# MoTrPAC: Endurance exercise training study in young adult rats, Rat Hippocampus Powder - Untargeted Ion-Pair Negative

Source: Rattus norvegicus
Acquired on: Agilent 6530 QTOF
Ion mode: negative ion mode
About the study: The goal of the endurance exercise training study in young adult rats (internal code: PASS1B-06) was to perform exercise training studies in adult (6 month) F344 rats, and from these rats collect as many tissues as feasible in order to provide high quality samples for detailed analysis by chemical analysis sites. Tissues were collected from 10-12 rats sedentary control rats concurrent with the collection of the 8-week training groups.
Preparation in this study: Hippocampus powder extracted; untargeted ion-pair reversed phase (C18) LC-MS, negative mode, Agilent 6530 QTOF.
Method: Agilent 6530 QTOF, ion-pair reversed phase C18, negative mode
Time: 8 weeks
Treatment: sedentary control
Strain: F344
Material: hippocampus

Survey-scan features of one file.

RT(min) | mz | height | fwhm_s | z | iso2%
10.40 | 146.046 | 3.4e3 | 6 | - | -
10.40 | 941.212 | 3.3e3 | 5 | 1 | -
10.40 | 1158.132 | 3.0e3 | 6 | - | -
10.40 | 347.048 | 3.0e3 | 7 | - | -
10.40 | 1075.185 | 2.9e3 | 5 | 1 | -
10.40 | 749.114 | 2.8e3 | 7 | 1 | -
10.40 | 410.043 | 2.8e3 | 7 | - | -
10.40 | 1015.161 | 2.5e3 | 6 | 1 | -
10.40 | 991.134 | 2.5e3 | 6 | 1 | -
10.40 | 96.009 | 2.5e3 | 5 | - | -
10.40 | 1174.126 | 2.0e3 | 7 | 1 | -
10.40 | 1180.114 | 1.9e3 | 6 | 1 | -
10.40 | 1196.113 | 1.6e3 | 6 | - | -
10.40 | 429.051 | 1.5e3 | 8 | - | -
10.40 | 1037.144 | 1.2e3 | 6 | 1 | -
10.40 | 809.033 | 1.1e3 | 6 | - | -
10.40 | 643.081 | 1.1e3 | 7 | - | -
10.40 | 1146.395 | 1.0e3 | 5 | - | -
10.40 | 666.145 | 1.0e3 | 5 | - | -
10.42 | 403.009 | 4.2e3 | 10 | - | -
10.42 | 832.061 | 4.0e3 | 8 | 1 | 17
10.42 | 1078.168 | 3.8e3 | 6 | 1 | 16
10.42 | 949.214 | 3.7e3 | 5 | 1 | 23
10.42 | 650.147 | 3.3e3 | 8 | - | -
10.42 | 68.245 | 3.2e3 | 6 | - | -
10.42 | 730.113 | 3.0e3 | 7 | 1 | -
10.42 | 68.162 | 2.7e3 | 7 | - | -
10.42 | 933.247 | 2.5e3 | 6 | 1 | -
10.42 | 727.131 | 2.5e3 | 6 | - | -
10.42 | 1166.459 | 1.9e3 | 4 | 1 | -
10.42 | 1097.170 | 1.8e3 | 6 | 1 | -
10.42 | 1188.441 | 1.7e3 | 6 | 1 | 33
10.42 | 338.988 | 1.6e3 | 4 | - | -
10.42 | 976.216 | 1.5e3 | 7 | - | -
10.42 | 998.198 | 1.3e3 | 7 | - | -
10.42 | 95.349 | 1.3e3 | 6 | - | -
10.42 | 95.253 | 1.3e3 | 5 | - | -
10.42 | 1094.160 | 1.3e3 | 5 | - | -
10.42 | 1072.177 | 1.2e3 | 8 | - | -
10.42 | 155.046 | 1.1e3 | 5 | - | -
10.42 | 67.996 | 1.1e3 | 7 | - | -
10.42 | 95.158 | 1.1e3 | 5 | - | -
10.42 | 729.071 | 9.9e2 | 7 | - | -
10.42 | 771.096 | 9.7e2 | 9 | - | -
10.42 | 1124.414 | 9.6e2 | 4 | 1 | -
10.42 | 663.096 | 9.6e2 | 4 | - | -
10.44 | 848.055 | 3.2e3 | 8 | 1 | -
10.44 | 68.079 | 2.3e3 | 7 | - | -
10.44 | 68.328 | 2.2e3 | 7 | - | -
10.44 | 68.411 | 1.5e3 | 7 | - | -
10.44 | 182.047 | 1.4e3 | 5 | - | -
10.44 | 854.043 | 1.3e3 | 7 | - | -
10.44 | 69.911 | 9.0e2 | 7 | - | -
10.45 | 69.993 | 1.2e3 | 8 | - | -
10.45 | 70.078 | 1.1e3 | 9 | - | -
10.45 | 1013.180 | 9.1e2 | 6 | 1 | -
10.47 | 404.015 | 1.4e3 | 8 | - | -
10.49 | 1136.194 | 3.3e3 | 4 | - | -
10.49 | 687.107 | 2.3e3 | 8 | 1 | -
10.49 | 826.087 | 1.0e3 | 5 | - | -
10.50 | 832.101 | 3.4e3 | 5 | - | -
10.50 | 191.020 | 1.8e3 | 9 | - | -
10.50 | 237.009 | 9.5e2 | 6 | - | -
10.52 | 693.190 | 2.7e3 | 6 | - | -
10.52 | 671.208 | 1.6e3 | 4 | 1 | -
10.54 | 795.261 | 3.6e3 | 6 | 1 | 28
10.54 | 991.086 | 3.5e3 | 5 | - | -
10.54 | 1081.378 | 2.3e3 | 5 | 1 | -
10.54 | 874.152 | 2.3e3 | 5 | - | -
10.54 | 830.191 | 2.1e3 | 6 | 1 | -
10.54 | 1013.063 | 1.8e3 | 6 | 1 | -
10.54 | 1007.049 | 1.0e3 | 6 | - | -
10.55 | 445.060 | 4.1e3 | 7 | 1 | -
10.55 | 509.140 | 3.9e3 | 6 | - | -
10.55 | 798.238 | 3.1e3 | 5 | 1 | -
10.55 | 937.149 | 2.5e3 | 6 | - | -
10.55 | 695.282 | 2.3e3 | 7 | - | -
10.55 | 591.144 | 1.7e3 | 6 | 1 | -
10.55 | 883.216 | 1.1e3 | 7 | - | -
10.55 | 1056.995 | 1.0e3 | 8 | - | -
10.57 | 569.026 | 2.6e3 | 8 | 1 | -
10.57 | 509.143 | 2.3e3 | 7 | - | -
10.57 | 654.003 | 2.3e3 | 6 | - | -
10.57 | 515.089 | 1.7e3 | 9 | - | -
10.57 | 506.027 | 1.2e3 | 7 | - | -
10.57 | 760.963 | 1.2e3 | 6 | - | -
10.57 | 653.233 | 1.0e3 | 6 | - | -
10.59 | 738.982 | 1.3e3 | 6 | - | -
10.59 | 600.067 | 1.1e3 | 7 | - | -
10.59 | 512.114 | 1.1e3 | 9 | 1 | -
10.62 | 622.991 | 4.1e3 | 6 | 1 | -
10.62 | 792.947 | 1.8e3 | 6 | - | -
10.62 | 1108.035 | 9.6e2 | 5 | - | -
10.62 | 628.941 | 9.4e2 | 5 | - | -
10.64 | 708.124 | 4.1e3 | 7 | 1 | -
10.64 | 707.970 | 2.2e3 | 6 | - | -
10.64 | 877.923 | 1.6e3 | 4 | - | -
10.64 | 962.900 | 1.5e3 | 7 | - | -
10.65 | 521.983 | 2.8e3 | 15 | - | -
10.65 | 793.101 | 1.8e3 | 7 | 1 | -
10.65 | 771.116 | 1.6e3 | 7 | - | -
10.65 | 790.125 | 1.3e3 | 6 | - | -
10.65 | 963.055 | 1.2e3 | 7 | - | -
10.65 | 878.075 | 1.2e3 | 8 | - | -
10.69 | 1061.066 | 1.1e3 | 5 | 1 | -
10.70 | 869.127 | 2.0e3 | 6 | 1 | -
10.70 | 976.087 | 1.2e3 | 5 | - | -
10.70 | 1057.157 | 1.1e3 | 6 | 1 | -
10.72 | 1013.191 | 3.3e3 | 7 | 1 | 26
10.72 | 828.112 | 2.6e3 | 6 | 1 | -
10.72 | 891.108 | 2.3e3 | 8 | 1 | -
10.72 | 1035.174 | 1.8e3 | 7 | 1 | -
10.72 | 771.068 | 1.2e3 | 7 | - | -
10.72 | 533.174 | 1.1e3 | 8 | - | -
10.75 | 482.960 | 1.4e3 | 6 | - | -
10.79 | 621.038 | 1.9e3 | 9 | - | -
10.79 | 1127.198 | 1.1e3 | 5 | 1 | -
10.79 | 1096.579 | 9.1e2 | 6 | 1 | -
10.80 | 638.031 | 3.9e3 | 7 | 1 | -
10.80 | 1028.147 | 2.9e3 | 5 | 1 | -
10.80 | 1050.131 | 2.1e3 | 5 | - | -
10.80 | 826.009 | 1.1e3 | 6 | - | -
10.80 | 1072.110 | 1.1e3 | 5 | - | -
10.80 | 240.052 | 1.1e3 | 6 | - | -
10.82 | 707.078 | 3.8e3 | 6 | 1 | -
10.82 | 302.052 | 3.5e3 | 6 | - | -
10.82 | 1006.165 | 2.9e3 | 6 | 1 | 21
10.82 | 755.075 | 1.9e3 | 8 | - | -
10.82 | 981.076 | 1.9e3 | 4 | - | -
10.82 | 432.126 | 1.8e3 | 6 | - | -
10.82 | 342.045 | 1.7e3 | 8 | - | -
10.82 | 751.040 | 1.4e3 | 6 | - | -
10.82 | 729.059 | 1.3e3 | 6 | - | -
10.82 | 1170.107 | 1.2e3 | 5 | 1 | -
10.82 | 775.177 | 1.2e3 | 6 | - | -
10.84 | 1192.090 | 3.7e3 | 5 | 1 | -
10.84 | 419.987 | 1.8e3 | 5 | - | -
10.84 | 879.971 | 1.6e3 | 5 | - | -
10.84 | 914.987 | 1.5e3 | 10 | 1 | -
10.84 | 827.056 | 1.3e3 | 7 | - | -
10.85 | 893.003 | 3.9e3 | 8 | 1 | -
10.85 | 1087.133 | 9.9e2 | 4 | - | -
10.87 | 739.203 | 1.5e3 | 11 | 1 | -
10.87 | 558.899 | 1.3e3 | 15 | - | -
10.87 | 587.978 | 1.3e3 | 10 | - | -
10.87 | 603.959 | 1.1e3 | 8 | - | -
10.87 | 756.077 | 9.2e2 | 9 | - | -
10.89 | 612.947 | 3.3e3 | 11 | 1 | -
10.89 | 549.953 | 2.3e3 | 8 | - | -
10.89 | 766.067 | 2.2e3 | 8 | - | -
10.89 | 1100.910 | 1.8e3 | 6 | 1 | -
10.89 | 1122.892 | 9.6e2 | 6 | - | -
10.90 | 1078.928 | 2.9e3 | 6 | 1 | -
10.90 | 631.952 | 1.1e3 | 6 | - | -
10.90 | 1050.940 | 1.0e3 | 7 | 1 | -
10.90 | 1065.896 | 1.0e3 | 9 | 1 | -
10.90 | 1072.918 | 9.5e2 | 5 | - | -
10.92 | 634.930 | 1.8e3 | 12 | - | -
10.92 | 719.908 | 1.2e3 | 14 | - | -
10.94 | 815.908 | 9.6e2 | 5 | - | -
10.94 | 793.929 | 9.6e2 | 5 | - | -
10.95 | 652.046 | 3.3e3 | 7 | 1 | -
10.95 | 768.182 | 1.2e3 | 6 | 1 | -
10.95 | 804.883 | 9.5e2 | 10 | - | -
10.97 | 674.027 | 1.1e3 | 7 | - | -
11.19 | 132.924 | 2.8e3 | 15 | - | -
11.20 | 84.991 | 2.6e3 | 5 | - | -
11.20 | 130.993 | 1.7e3 | 8 | - | -
11.20 | 241.010 | 1.7e3 | 6 | - | -
11.20 | 459.196 | 1.1e3 | 4 | - | -
11.20 | 401.898 | 9.6e2 | 12 | - | -
11.20 | 116.929 | 8.9e2 | 11 | - | -
11.22 | 178.977 | 2.5e3 | 10 | - | -
11.22 | 194.989 | 2.4e3 | 6 | - | -
11.22 | 1125.089 | 2.2e3 | 10 | - | -
11.22 | 395.149 | 1.1e3 | 9 | - | -
11.24 | 443.183 | 1.6e3 | 7 | - | -
11.25 | 1146.068 | 2.6e3 | 7 | 1 | 39
11.27 | 1124.086 | 4.1e3 | 11 | - | -
11.27 | 1126.089 | 1.3e3 | 10 | 1 | 51
11.27 | 377.191 | 1.1e3 | 12 | - | -
11.29 | 112.986 | 2.1e3 | 9 | - | -
11.29 | 838.126 | 1.3e3 | 6 | - | -
11.30 | 165.980 | 1.0e3 | 7 | - | -
11.32 | 100.934 | 1.4e3 | 14 | - | -
11.32 | 207.010 | 1.4e3 | 6 | - | -
11.34 | 999.318 | 1.5e3 | 8 | 1 | 31
11.35 | 892.071 | 1.4e3 | 7 | 1 | -
11.35 | 1106.275 | 1.4e3 | 8 | 1 | -
11.35 | 930.025 | 1.4e3 | 7 | - | -
11.35 | 889.032 | 1.2e3 | 7 | - | -
11.37 | 886.063 | 1.1e3 | 7 | - | -
11.37 | 1191.254 | 1.0e3 | 7 | - | -
11.39 | 908.041 | 1.4e3 | 8 | 1 | -
11.39 | 1015.002 | 1.3e3 | 7 | - | -
11.39 | 957.269 | 9.3e2 | 8 | - | -
11.40 | 1084.294 | 1.1e3 | 8 | - | -
11.45 | 1022.035 | 2.7e3 | 7 | - | -
11.47 | 852.085 | 4.2e3 | 7 | 1 | -
11.47 | 915.077 | 3.0e3 | 6 | 1 | 16
